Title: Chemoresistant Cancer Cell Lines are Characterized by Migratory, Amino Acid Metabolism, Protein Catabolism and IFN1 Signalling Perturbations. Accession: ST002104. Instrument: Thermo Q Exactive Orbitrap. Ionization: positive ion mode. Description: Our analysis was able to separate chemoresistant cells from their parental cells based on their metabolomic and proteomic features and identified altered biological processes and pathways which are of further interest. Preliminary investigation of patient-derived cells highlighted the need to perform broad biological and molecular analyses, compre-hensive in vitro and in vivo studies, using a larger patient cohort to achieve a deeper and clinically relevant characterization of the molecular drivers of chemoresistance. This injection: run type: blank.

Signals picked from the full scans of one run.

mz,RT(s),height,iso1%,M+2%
348.311,1530,1.1e5,-,-
129.055,1530,9.8e4,-,-
220.948,1530,9.0e4,-,-
322.828,1530,6.3e4,-,-
88.076,1531,2.2e5,-,-
106.967,1531,1.0e5,-,-
335.809,1531,9.3e4,-,-
423.184,1531,8.3e4,-,-
564.359,1531,7.4e4,-,-
167.106,1531,5.5e4,-,-
349.766,1532,1.3e5,-,-
204.123,1532,8.8e4,-,-
424.742,1532,7.6e4,-,-
102.055,1533,2.0e5,-,-
221.117,1533,1.2e5,-,-
143.964,1533,1.1e5,-,-
322.867,1533,8.4e4,-,-
156.077,1533,8.2e4,-,-
187.097,1533,7.7e4,-,-
123.044,1533,5.4e4,-,-
147.000,1534,1.5e5,-,-
245.186,1534,1.1e5,-,-
212.061,1535,4.3e5,-,-
212.135,1536,3.0e5,-,-
212.011,1536,2.2e5,-,-
251.164,1536,8.1e4,-,-
144.066,1536,7.3e4,-,-
141.983,1537,8.5e4,-,-
107.070,1537,7.1e4,-,-
86.096,1538,8.8e4,-,-
212.147,1538,7.6e4,-,-
100.076,1538,6.8e4,-,-
300.204,1539,3.8e5,-,-
144.938,1539,1.2e5,-,-
342.164,1539,1.1e5,-,-
213.901,1539,8.9e4,-,-
277.180,1539,7.7e4,-,-
138.985,1540,6.8e5,-,-
212.123,1540,4.0e5,-,-
144.973,1540,3.9e5,-,-
97.958,1540,3.0e5,-,-
144.960,1540,3.0e5,-,-
88.076,1540,2.8e5,-,-
95.040,1540,1.6e5,-,-
146.996,1540,1.4e5,-,-
96.024,1540,1.3e5,-,-
317.042,1540,1.2e5,-,-
221.194,1540,1.0e5,-,-
221.898,1540,9.1e4,-,-
313.176,1540,8.9e4,-,-
183.138,1540,8.3e4,-,-
141.051,1540,7.5e4,-,-
269.194,1540,6.6e4,-,-
344.228,1541,8.8e4,-,-
163.075,1541,8.6e4,-,-
185.118,1541,6.8e4,-,-
103.951,1541,6.8e4,-,-
121.019,1541,5.4e4,-,-
183.066,1542,1.1e5,-,-
119.086,1542,5.8e4,-,-
125.954,1543,1.1e6,-,-
327.846,1543,1.3e5,-,-
331.813,1543,1.0e5,-,-
212.062,1544,5.2e5,-,-
144.963,1544,3.1e5,-,-
303.828,1544,9.4e4,-,-
357.283,1544,8.3e4,-,-
144.967,1545,1.7e5,-,-
157.028,1545,1.1e5,-,-
114.055,1545,1.1e5,-,-
141.091,1545,6.9e4,-,-
158.154,1545,6.2e4,-,-
145.097,1546,1.1e5,-,-
160.097,1546,1.0e5,-,-
170.117,1546,9.6e4,-,-
178.131,1546,6.9e4,-,-
212.128,1547,3.8e5,-,-
171.870,1547,1.1e5,-,-
219.899,1547,6.7e4,-,-
157.086,1548,6.1e4,-,-
106.957,1548,5.8e4,-,-
97.991,1549,1.2e6,-,-
167.143,1549,2.7e5,-,-
147.076,1549,9.1e4,-,-
236.073,1549,1.1e5,-,-
175.990,1549,9.7e4,-,-
163.988,1549,6.3e4,-,-
145.027,1550,1.5e5,-,-
166.050,1551,6.2e4,-,-
183.138,1551,5.4e4,-,-
129.066,1552,8.3e4,-,-
193.134,1552,7.3e4,-,-
111.044,1552,7.1e4,-,-
97.991,1553,9.8e5,-,-
144.066,1553,8.6e4,-,-
213.901,1553,6.5e4,-,-
99.955,1554,1.9e5,-,-
156.077,1554,9.2e4,-,-
221.117,1554,9.0e4,-,-
300.264,1554,8.7e4,-,-
269.194,1554,7.3e4,-,-
124.956,1555,3.1e5,-,-
183.102,1555,9.6e4,-,-
100.025,1555,8.2e4,-,-
212.147,1555,8.0e4,-,-
120.974,1555,7.6e4,-,-
212.171,1556,1.3e5,-,-
169.086,1556,1.0e5,-,-
307.212,1556,7.6e4,-,-
220.948,1556,7.0e4,-,-
239.139,1557,4.0e5,-,-
212.176,1557,2.6e5,-,-
315.043,1557,2.2e5,-,-
202.922,1557,8.2e4,-,-
171.959,1557,5.3e4,-,-
144.938,1558,1.5e5,-,-
146.996,1558,1.1e5,-,-
423.184,1558,9.2e4,-,-
215.103,1559,9.9e4,-,-
424.742,1559,6.8e4,-,-
88.075,1560,2.4e5,-,-
144.967,1560,2.0e5,-,-
145.030,1560,1.5e5,-,-
422.744,1560,9.5e4,-,-
219.899,1561,8.2e4,-,-
303.828,1562,1.5e5,-,-
229.155,1562,1.3e5,-,-
330.124,1562,1.0e5,-,-
106.957,1562,7.4e4,-,-
100.076,1562,5.7e4,-,-
97.992,1563,1.2e6,-,-
212.139,1563,1.5e5,-,-
250.188,1563,1.0e5,-,-
155.107,1563,8.9e4,-,-
564.359,1563,8.5e4,-,-
256.165,1563,7.8e4,-,-
245.186,1563,7.4e4,-,-
212.019,1564,1.5e5,-,-
138.055,1564,1.0e5,-,-
141.051,1564,7.2e4,-,-
236.898,1564,6.8e4,-,-
252.144,1564,6.7e4,-,-
143.964,1566,1.0e5,-,-
86.096,1566,7.0e4,-,-
106.967,1567,1.0e5,-,-
158.097,1567,7.3e4,-,-
97.958,1568,2.5e5,-,-
137.950,1568,1.1e5,-,-
122.961,1568,7.9e4,-,-
421.055,1568,6.5e4,-,-
157.028,1569,1.1e5,-,-
335.809,1569,9.8e4,-,-
204.123,1569,8.2e4,-,-
348.311,1569,8.0e4,-,-
300.706,1569,7.1e4,-,-
322.828,1569,6.9e4,-,-
213.077,1569,5.8e4,-,-
212.134,1569,2.7e5,-,-
144.964,1569,1.9e5,-,-
418.291,1569,1.0e5,-,-
313.176,1569,8.6e4,-,-
164.964,1569,6.3e4,-,-
111.044,1570,7.5e4,-,-
269.194,1570,6.4e4,-,-
212.052,1571,1.8e5,-,-
279.159,1572,8.8e4,-,-
177.091,1573,1.5e5,-,-
245.186,1574,1.1e5,-,-
212.182,1575,1.4e5,-,-
144.998,1576,2.7e5,-,-
88.076,1576,2.4e5,-,-
144.938,1576,1.2e5,-,-
227.152,1576,1.0e5,-,-
196.133,1577,1.3e5,-,-
229.155,1577,1.0e5,-,-
167.106,1577,8.9e4,-,-
176.924,1577,7.9e4,-,-
212.061,1578,6.6e5,-,-
146.996,1578,1.3e5,-,-
357.282,1578,9.3e4,-,-
213.901,1578,7.6e4,-,-
210.169,1578,6.9e4,-,-
212.129,1579,5.6e5,-,-
212.056,1579,4.9e5,-,-
130.050,1579,3.3e5,-,-
146.992,1579,1.7e5,-,-
144.935,1579,1.7e5,-,-
147.065,1579,1.6e5,-,-
146.959,1579,1.5e5,-,-
146.934,1579,6.4e4,-,-
97.992,1580,1.2e6,-,-
120.982,1580,7.8e5,-,-
212.112,1580,4.2e5,-,-
144.962,1580,4.0e5,-,-
122.980,1580,3.7e5,-,-
145.001,1580,3.3e5,-,-
142.980,1580,3.1e5,-,-
96.957,1580,1.7e5,-,-
116.002,1580,1.6e5,-,-
141.966,1580,1.4e5,-,-
